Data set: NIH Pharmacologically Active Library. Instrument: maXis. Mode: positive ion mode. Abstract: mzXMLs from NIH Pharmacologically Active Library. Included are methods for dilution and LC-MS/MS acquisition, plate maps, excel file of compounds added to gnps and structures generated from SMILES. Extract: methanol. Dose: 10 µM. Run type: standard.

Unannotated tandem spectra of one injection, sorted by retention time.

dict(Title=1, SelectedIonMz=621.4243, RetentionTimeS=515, peaks=[(149.0576, 16), (184.9855, 17), (240.9720, 17), (265.1709, 17), (313.2749, 17), (341.3549, 18), (347.2379, 19), (546.7873, 17), (561.1119, 17), (618.1394, 16), (618.3407, 20), (619.3998, 33), (619.7405, 17), (621.4193, 100)])

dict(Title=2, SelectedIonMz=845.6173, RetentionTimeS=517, peaks=[(261.0731, 66), (279.0871, 100), (281.0897, 26), (297.1033, 29), (449.2170, 35), (622.3747, 27), (629.5070, 24), (673.4670, 33), (715.7803, 26), (734.5023, 32), (785.5868, 24), (786.6016, 25), (843.5685, 29), (845.6048, 88)])

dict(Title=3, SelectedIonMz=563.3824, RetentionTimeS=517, peaks=[(119.0877, 17), (137.1276, 19), (158.9662, 16), (221.9215, 19), (291.7977, 16), (363.1984, 16), (390.2273, 17), (397.2452, 21), (424.2883, 19), (502.8120, 15), (560.5049, 29), (561.3833, 38), (561.8278, 17), (563.3746, 100)])

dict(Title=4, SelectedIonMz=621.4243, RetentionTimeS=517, peaks=[(117.0936, 10), (132.0801, 10), (160.9699, 9), (171.1171, 9), (182.8883, 9), (226.9551, 11), (233.9733, 9), (267.1681, 11), (447.2835, 9), (581.4962, 9), (618.3964, 9), (618.4543, 14), (619.4223, 18), (621.4192, 100)])

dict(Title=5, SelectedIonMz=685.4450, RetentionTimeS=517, peaks=[(132.9140, 27), (149.0650, 30), (183.2060, 26), (197.1161, 30), (206.1652, 25), (226.9456, 49), (246.1002, 30), (262.1300, 29), (266.9827, 25), (401.9918, 29), (433.3721, 26), (683.4498, 35), (683.7712, 29), (685.4404, 100)])

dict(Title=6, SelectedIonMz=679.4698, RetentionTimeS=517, peaks=[(161.1290, 72), (175.1501, 51), (307.1895, 61), (418.4094, 52), (438.7669, 51), (475.0277, 54), (495.2595, 100), (502.2855, 53), (567.3032, 51), (577.3616, 52), (661.9080, 59), (676.4562, 52), (677.4418, 79), (677.4846, 75)])

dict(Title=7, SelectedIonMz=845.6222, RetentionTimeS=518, peaks=[(121.0666, 25), (207.1020, 50), (251.0894, 30), (279.0823, 100), (396.9310, 28), (561.3315, 27), (562.3516, 43), (621.3597, 31), (673.4561, 27), (733.4805, 40), (785.5938, 27), (808.0012, 30), (841.5944, 33), (842.6755, 27)])

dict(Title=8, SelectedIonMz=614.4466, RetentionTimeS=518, peaks=[(147.0682, 20), (151.0444, 17), (221.0798, 18), (226.9503, 28), (283.0489, 30), (347.1744, 20), (356.0716, 31), (359.0825, 19), (391.1966, 24), (502.3070, 72), (558.3659, 23), (612.3945, 19), (612.9101, 27), (614.4386, 100)])

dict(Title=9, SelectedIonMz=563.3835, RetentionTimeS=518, peaks=[(92.0610, 10), (120.9758, 11), (142.9398, 8), (155.0678, 9), (158.9649, 14), (226.9481, 9), (261.0447, 8), (274.1451, 9), (343.1882, 9), (439.3748, 8), (492.8327, 8), (517.3340, 9), (561.4011, 17), (563.3812, 100)])

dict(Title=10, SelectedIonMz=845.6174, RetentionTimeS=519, peaks=[(189.0899, 18), (233.0797, 26), (235.0914, 14), (251.0909, 41), (262.0833, 15), (279.0861, 71), (297.0924, 20), (317.1650, 16), (450.2277, 12), (561.3378, 18), (633.3918, 13), (785.6042, 18), (843.5898, 12), (845.6097, 100)])

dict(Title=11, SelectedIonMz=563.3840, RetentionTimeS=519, peaks=[(175.9566, 39), (176.1441, 42), (185.8878, 50), (219.1044, 40), (226.9564, 100), (240.9594, 39), (292.1168, 41), (368.9822, 50), (396.9707, 41), (448.7486, 46), (539.8510, 42), (547.3359, 41), (561.3082, 53), (561.3873, 87)])

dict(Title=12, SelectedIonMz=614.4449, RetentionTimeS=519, peaks=[(148.0653, 29), (149.0404, 30), (149.0672, 32), (156.1453, 28), (240.1043, 51), (267.0031, 35), (283.0479, 37), (293.1348, 29), (326.9875, 30), (344.9751, 36), (428.2323, 28), (550.3107, 29), (612.9277, 32), (614.4386, 100)])

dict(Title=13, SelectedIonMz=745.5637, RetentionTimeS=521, peaks=[(215.1250, 32), (297.2796, 34), (392.1951, 32), (452.6531, 36), (474.3028, 34), (479.9807, 33), (513.4531, 33), (589.6975, 38), (595.2688, 34), (620.7479, 32), (634.4440, 42), (709.3863, 38), (743.5110, 46), (745.5614, 100)])

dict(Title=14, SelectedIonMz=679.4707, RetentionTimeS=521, peaks=[(95.0953, 49), (163.1130, 58), (221.1806, 64), (226.9542, 56), (321.9041, 54), (328.2774, 49), (405.9034, 51), (495.2678, 60), (585.3749, 49), (659.4156, 58), (662.5882, 56), (676.7726, 100), (677.4349, 75), (677.4773, 78)])

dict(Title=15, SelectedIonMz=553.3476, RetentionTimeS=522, peaks=[(107.0888, 9), (161.1313, 9), (255.2313, 11), (308.1089, 9), (385.1534, 19), (400.7191, 9), (441.2130, 24), (442.2118, 9), (497.2764, 100), (498.2838, 35), (550.6258, 9), (551.3595, 13), (551.3693, 16), (551.4180, 14)])

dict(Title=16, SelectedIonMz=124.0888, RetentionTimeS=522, peaks=[(95.9199, 23), (106.0647, 100), (107.0707, 84), (108.0765, 33), (118.0602, 24), (122.1000, 54)])

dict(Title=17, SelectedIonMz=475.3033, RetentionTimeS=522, peaks=[(88.0738, 27), (132.0798, 26), (153.0692, 26), (163.1486, 27), (179.0672, 27), (226.9632, 27), (251.0453, 100), (363.1793, 36), (375.1671, 30), (387.0172, 27), (430.2901, 30), (431.2319, 26), (472.3542, 29), (473.3676, 51)])

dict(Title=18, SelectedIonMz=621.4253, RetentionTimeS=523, peaks=[(95.0855, 16), (102.0921, 13), (243.9283, 13), (256.2371, 14), (308.1071, 13), (385.1595, 14), (421.2674, 14), (548.3283, 14), (549.3868, 15), (553.8369, 13), (618.4329, 18), (618.9474, 13), (619.4239, 19), (621.4177, 100)])

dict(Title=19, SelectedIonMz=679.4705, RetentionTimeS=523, peaks=[(117.0912, 36), (150.1310, 41), (173.1457, 35), (174.9786, 35), (270.9808, 36), (329.1975, 44), (380.7739, 35), (387.2325, 35), (439.2165, 50), (456.2084, 39), (463.0484, 34), (496.2631, 34), (525.3506, 34), (677.4404, 100)])

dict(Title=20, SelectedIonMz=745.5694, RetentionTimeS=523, peaks=[(213.1415, 72), (219.0603, 69), (405.8311, 82), (503.3021, 99), (521.3059, 62), (618.0482, 72), (633.4413, 100), (634.4218, 76), (635.4724, 64), (658.6235, 70), (679.4727, 92), (698.5095, 69), (709.4003, 95), (744.0157, 66)])

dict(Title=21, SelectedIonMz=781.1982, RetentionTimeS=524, peaks=[(101.0572, 60), (122.0962, 100), (200.1062, 65), (226.9462, 91), (268.9963, 86), (270.0092, 73), (343.0267, 67), (356.0564, 62), (361.0280, 75), (429.6966, 60), (628.7433, 66), (664.9737, 66), (778.4775, 87), (779.5215, 75)])

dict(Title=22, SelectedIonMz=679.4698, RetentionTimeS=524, peaks=[(222.1974, 29), (227.1886, 21), (229.0433, 22), (495.2632, 25), (551.3302, 44), (552.3541, 22), (581.3859, 26), (590.7139, 21), (634.9369, 24), (676.4734, 22), (676.7789, 23), (677.4492, 33), (677.5005, 26), (679.4677, 100)])

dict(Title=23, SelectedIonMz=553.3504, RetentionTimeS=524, peaks=[(109.1003, 22), (226.9486, 32), (242.8575, 26), (300.0800, 27), (369.1879, 25), (434.3672, 23), (441.2260, 23), (515.1104, 28), (538.4935, 25), (550.3492, 30), (550.5267, 23), (550.6318, 46), (551.3547, 100), (553.3534, 23)])

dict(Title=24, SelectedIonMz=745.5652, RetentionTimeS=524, peaks=[(148.0026, 21), (159.9614, 22), (207.0378, 18), (226.9486, 19), (285.2830, 18), (331.2199, 18), (338.8446, 20), (409.1866, 26), (451.7946, 21), (633.4261, 44), (634.4255, 25), (654.2750, 26), (743.4869, 18), (745.5590, 100)])

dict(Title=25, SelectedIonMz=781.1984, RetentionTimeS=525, peaks=[(117.0896, 19), (122.0967, 30), (266.9973, 24), (281.0469, 23), (287.0095, 17), (327.9758, 16), (341.0043, 15), (356.0744, 23), (357.0618, 15), (361.0256, 18), (433.0832, 16), (667.1274, 16), (779.5016, 26), (781.1908, 100)])

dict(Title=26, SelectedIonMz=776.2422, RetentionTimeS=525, peaks=[(149.0440, 61), (223.0656, 61), (267.0051, 58), (268.0013, 40), (285.0143, 48), (286.0069, 43), (299.0609, 39), (300.0521, 36), (301.0487, 66), (341.0274, 35), (355.0675, 100), (356.0694, 51), (359.0277, 43), (373.1090, 34)])

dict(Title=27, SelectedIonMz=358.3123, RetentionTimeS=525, peaks=[(116.0345, 11), (148.1168, 11), (184.1127, 25), (186.1166, 12), (188.1068, 12), (222.1890, 14), (230.1517, 24), (244.1666, 21), (273.1947, 11), (274.0540, 12), (328.2585, 17), (342.2785, 46), (343.2823, 31), (358.3109, 100)])

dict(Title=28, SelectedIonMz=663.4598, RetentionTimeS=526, peaks=[(234.1444, 36), (383.1391, 36), (495.2638, 48), (496.2561, 48), (551.3321, 84), (552.3328, 67), (553.3272, 49), (607.3619, 38), (607.3975, 100), (647.9282, 36), (655.4070, 36), (661.4007, 33), (661.4456, 43), (663.4647, 56)])

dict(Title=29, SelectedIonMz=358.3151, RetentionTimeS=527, peaks=[(112.0917, 37), (175.9286, 27), (202.1335, 28), (222.1418, 31), (224.1337, 29), (229.1947, 33), (230.1515, 34), (275.1526, 28), (288.1519, 31), (313.1706, 26), (328.2610, 35), (339.2049, 36), (342.2726, 100), (343.2876, 50)])

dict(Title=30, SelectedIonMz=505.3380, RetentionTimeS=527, peaks=[(165.7938, 16), (214.9655, 15), (226.9464, 16), (257.0834, 15), (278.1917, 15), (295.1470, 18), (301.1266, 15), (302.8594, 15), (343.3007, 18), (461.1982, 17), (465.3278, 16), (502.3274, 16), (502.5415, 15), (505.3365, 100)])

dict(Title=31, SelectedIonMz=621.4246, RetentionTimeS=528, peaks=[(170.9411, 22), (224.9471, 23), (240.9595, 98), (242.9582, 62), (409.1463, 50), (411.1474, 45), (412.1482, 21), (537.3881, 23), (577.3327, 56), (578.3353, 35), (579.3311, 52), (580.3423, 27), (619.4080, 24), (621.4194, 100)])

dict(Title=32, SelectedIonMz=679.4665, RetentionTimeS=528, peaks=[(120.0579, 16), (122.1020, 15), (218.1079, 17), (247.2086, 17), (265.9599, 15), (419.2374, 17), (433.1206, 15), (463.3331, 15), (537.3985, 22), (617.5710, 16), (677.3450, 16), (677.4529, 43), (677.7957, 15), (679.4601, 100)])

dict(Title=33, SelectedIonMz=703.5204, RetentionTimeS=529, peaks=[(84.0183, 43), (156.1336, 30), (175.1215, 29), (279.1417, 27), (335.2281, 26), (537.3983, 48), (539.4142, 26), (591.3779, 61), (593.3595, 28), (601.3957, 24), (629.4188, 32), (688.6165, 27), (701.4318, 29), (703.5226, 100)])

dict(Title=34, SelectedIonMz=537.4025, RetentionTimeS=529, peaks=[(156.0735, 24), (212.1406, 26), (219.1373, 26), (241.2102, 26), (308.2054, 29), (362.2735, 29), (369.2064, 100), (370.2167, 54), (459.7103, 26), (487.0099, 29), (507.9799, 27), (531.7576, 31), (535.3166, 36), (535.3546, 34)])

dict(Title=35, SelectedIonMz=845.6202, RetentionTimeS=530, peaks=[(205.0844, 11), (233.0798, 18), (251.0927, 14), (279.0855, 72), (280.0930, 30), (297.0955, 31), (298.0918, 12), (417.2975, 12), (561.3398, 16), (673.4703, 12), (734.5146, 11), (785.5893, 19), (786.5864, 13), (845.6115, 100)])

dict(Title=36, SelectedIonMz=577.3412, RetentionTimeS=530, peaks=[(119.1138, 15), (136.9249, 14), (152.8308, 16), (168.9366, 40), (170.9362, 59), (240.9590, 100), (241.9641, 26), (242.9551, 96), (319.6731, 15), (409.1472, 31), (411.1453, 16), (553.9503, 17), (575.3755, 15), (575.7559, 15)])

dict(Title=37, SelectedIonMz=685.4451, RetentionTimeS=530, peaks=[(156.0710, 19), (165.0560, 17), (167.0539, 17), (236.0573, 17), (258.1527, 16), (284.9604, 19), (537.3977, 16), (622.4112, 17), (637.0349, 19), (653.4097, 17), (682.7815, 24), (683.3892, 27), (683.4388, 16), (685.4360, 100)])

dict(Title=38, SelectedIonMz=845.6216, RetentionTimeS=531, peaks=[(205.0837, 23), (215.0674, 9), (233.0788, 26), (251.0909, 16), (261.0742, 18), (279.0863, 58), (280.0868, 11), (297.0970, 44), (417.2967, 14), (673.4607, 9), (674.4716, 10), (785.5926, 17), (787.5916, 12), (845.6103, 100)])

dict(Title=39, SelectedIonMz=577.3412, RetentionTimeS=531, peaks=[(154.9613, 16), (168.9389, 21), (186.9472, 26), (187.9368, 15), (222.9533, 18), (224.9706, 17), (240.9607, 100), (241.9597, 24), (242.9569, 53), (409.1408, 38), (410.1517, 22), (411.1473, 27), (575.3944, 24), (577.3481, 43)])

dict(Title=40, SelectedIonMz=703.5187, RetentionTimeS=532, peaks=[(220.1752, 24), (257.0981, 17), (281.1726, 17), (342.0941, 17), (347.2042, 21), (361.3605, 21), (392.2738, 18), (405.1938, 20), (461.2607, 23), (591.3893, 19), (689.7055, 17), (699.9980, 19), (701.3978, 27), (703.5117, 100)])

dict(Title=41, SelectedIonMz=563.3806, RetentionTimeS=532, peaks=[(126.0901, 11), (207.2092, 10), (251.1208, 10), (272.1518, 10), (282.1012, 13), (300.3277, 10), (358.3664, 13), (485.6791, 12), (553.3687, 12), (554.9663, 15), (560.3658, 11), (561.3629, 20), (561.4037, 38), (563.3761, 100)])

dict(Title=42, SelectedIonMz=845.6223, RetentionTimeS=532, peaks=[(205.0827, 19), (215.0721, 17), (233.0797, 79), (251.0866, 33), (261.0766, 32), (262.0793, 20), (279.0855, 100), (280.0881, 25), (297.0959, 63), (561.3380, 27), (674.4589, 18), (733.4833, 21), (785.5699, 28), (786.5958, 24)])

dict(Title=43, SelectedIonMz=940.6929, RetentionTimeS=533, peaks=[(223.1142, 12), (227.1457, 12), (261.0346, 14), (302.1784, 18), (331.1583, 12), (374.1562, 19), (375.1637, 17), (576.7188, 12), (768.5233, 18), (768.5465, 13), (769.5427, 12), (880.6519, 19), (895.9620, 12), (940.6843, 100)])

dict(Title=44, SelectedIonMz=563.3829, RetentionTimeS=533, peaks=[(122.0979, 18), (127.1491, 18), (131.0887, 19), (139.9829, 16), (256.2939, 18), (300.9241, 18), (389.2553, 17), (415.1653, 18), (459.4014, 17), (475.4207, 17), (506.2927, 19), (513.3121, 18), (554.8574, 25), (561.3964, 100)])

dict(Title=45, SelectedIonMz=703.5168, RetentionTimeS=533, peaks=[(300.0650, 36), (439.2013, 54), (537.4019, 48), (552.8572, 31), (589.3057, 52), (591.3739, 44), (592.3895, 62), (593.1957, 40), (603.3311, 40), (645.3680, 38), (646.3513, 48), (701.4291, 40), (701.5060, 62), (703.5125, 100)])

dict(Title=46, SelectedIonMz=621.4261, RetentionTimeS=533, peaks=[(168.9371, 16), (170.9342, 25), (186.9474, 29), (222.9521, 20), (240.9553, 86), (242.9567, 100), (409.1497, 25), (411.1409, 33), (577.3335, 29), (578.3391, 29), (579.3260, 72), (581.3227, 15), (618.4486, 15), (619.4051, 18)])

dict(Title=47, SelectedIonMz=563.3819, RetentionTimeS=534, peaks=[(164.1465, 13), (174.1317, 16), (177.1599, 14), (227.1699, 16), (281.2825, 12), (336.1964, 12), (352.3070, 13), (397.9109, 14), (475.3605, 13), (477.9330, 13), (514.4813, 16), (547.4660, 12), (561.3938, 52), (563.3753, 100)])

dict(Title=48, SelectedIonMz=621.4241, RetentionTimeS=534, peaks=[(170.9364, 14), (211.1006, 11), (240.9587, 51), (242.9546, 58), (409.1472, 15), (410.1398, 11), (411.1465, 18), (537.4122, 13), (577.3339, 30), (578.3149, 15), (579.3274, 32), (580.3285, 21), (619.4038, 17), (621.4179, 100)])

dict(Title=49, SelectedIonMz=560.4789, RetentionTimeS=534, peaks=[(104.9914, 76), (114.0912, 51), (135.1154, 60), (145.0965, 56), (149.1351, 86), (192.1813, 56), (215.1160, 51), (251.1111, 67), (377.3287, 56), (399.9860, 56), (442.2957, 57), (489.3040, 71), (557.5200, 56), (558.4659, 100)])

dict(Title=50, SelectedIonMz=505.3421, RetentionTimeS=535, peaks=[(115.0648, 68), (115.9161, 79), (121.0984, 72), (146.8543, 75), (152.1569, 100), (155.0652, 72), (285.1142, 81), (343.1806, 70), (399.2181, 70), (403.2168, 72), (426.8000, 68), (465.3037, 68), (502.3912, 72), (503.2818, 75)])

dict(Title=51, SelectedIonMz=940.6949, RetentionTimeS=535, peaks=[(300.1558, 27), (302.1740, 29), (330.1647, 16), (337.1833, 15), (346.1666, 19), (374.1566, 28), (392.1696, 20), (400.2538, 18), (430.7699, 15), (656.4039, 27), (768.5451, 18), (829.5798, 19), (881.6891, 16), (940.6878, 100)])

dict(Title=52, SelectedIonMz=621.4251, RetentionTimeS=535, peaks=[(168.9348, 15), (170.9347, 23), (188.9437, 19), (240.9590, 100), (241.9582, 15), (242.9571, 49), (409.1414, 32), (411.1452, 22), (577.3298, 24), (578.3212, 16), (579.3356, 45), (580.3411, 17), (619.4133, 17), (621.4178, 69)])

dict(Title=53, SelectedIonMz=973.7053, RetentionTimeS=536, peaks=[(131.0664, 33), (188.1120, 31), (325.2521, 33), (333.0891, 39), (351.1018, 65), (433.2437, 32), (458.2989, 34), (537.3879, 65), (560.3347, 31), (689.4185, 51), (913.6825, 36), (915.6865, 33), (970.7332, 51), (973.6976, 100)])

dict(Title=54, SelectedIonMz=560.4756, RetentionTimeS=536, peaks=[(107.0622, 53), (109.1045, 56), (227.2035, 53), (251.2474, 66), (256.1579, 62), (261.8047, 60), (269.2150, 71), (293.2240, 56), (314.2976, 74), (455.3297, 51), (515.3542, 49), (516.2628, 58), (557.4625, 100), (558.4841, 59)])

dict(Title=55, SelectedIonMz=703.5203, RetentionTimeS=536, peaks=[(111.1178, 20), (122.0951, 19), (136.0622, 23), (185.1055, 24), (207.0750, 24), (366.3763, 21), (480.2562, 21), (589.2998, 20), (591.3873, 26), (700.9746, 21), (701.4456, 24), (701.5396, 19), (701.9498, 23), (703.5118, 100)])

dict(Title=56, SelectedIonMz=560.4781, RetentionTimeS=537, peaks=[(209.1793, 75), (241.1665, 73), (254.2530, 64), (271.2267, 81), (279.1937, 92), (348.2100, 79), (354.4287, 70), (366.1739, 64), (369.2289, 68), (389.2444, 73), (473.8998, 81), (522.3851, 70), (540.7117, 78), (557.4444, 100)])

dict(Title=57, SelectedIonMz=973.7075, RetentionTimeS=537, peaks=[(137.0295, 25), (243.1084, 27), (287.0967, 22), (333.0912, 30), (334.1125, 23), (351.0990, 30), (351.1126, 29), (387.2522, 24), (913.6873, 26), (970.6364, 30), (970.7484, 42), (971.7017, 27), (971.7754, 32), (973.6930, 100)])

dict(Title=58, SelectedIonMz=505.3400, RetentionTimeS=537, peaks=[(146.0933, 11), (233.2185, 10), (248.1429, 13), (272.2274, 13), (329.1795, 11), (354.8448, 11), (371.2491, 14), (458.2556, 11), (459.3555, 11), (465.3194, 13), (469.4562, 10), (502.4011, 11), (503.3223, 20), (505.3345, 100)])

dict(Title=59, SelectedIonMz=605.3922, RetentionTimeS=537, peaks=[(109.1002, 22), (194.9256, 13), (200.0439, 13), (232.2166, 16), (249.2540, 16), (266.9920, 15), (345.2710, 13), (398.1813, 16), (456.1320, 12), (537.3972, 100), (538.3948, 41), (539.3921, 22), (603.4029, 22), (603.4547, 15)])

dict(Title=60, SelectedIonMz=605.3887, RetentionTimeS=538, peaks=[(129.9886, 9), (225.1502, 11), (232.0957, 8), (249.1068, 9), (290.1580, 10), (354.2233, 11), (481.8671, 8), (529.4424, 9), (537.3954, 100), (538.3990, 33), (539.4034, 8), (540.3934, 11), (563.3806, 8), (603.4096, 38)])
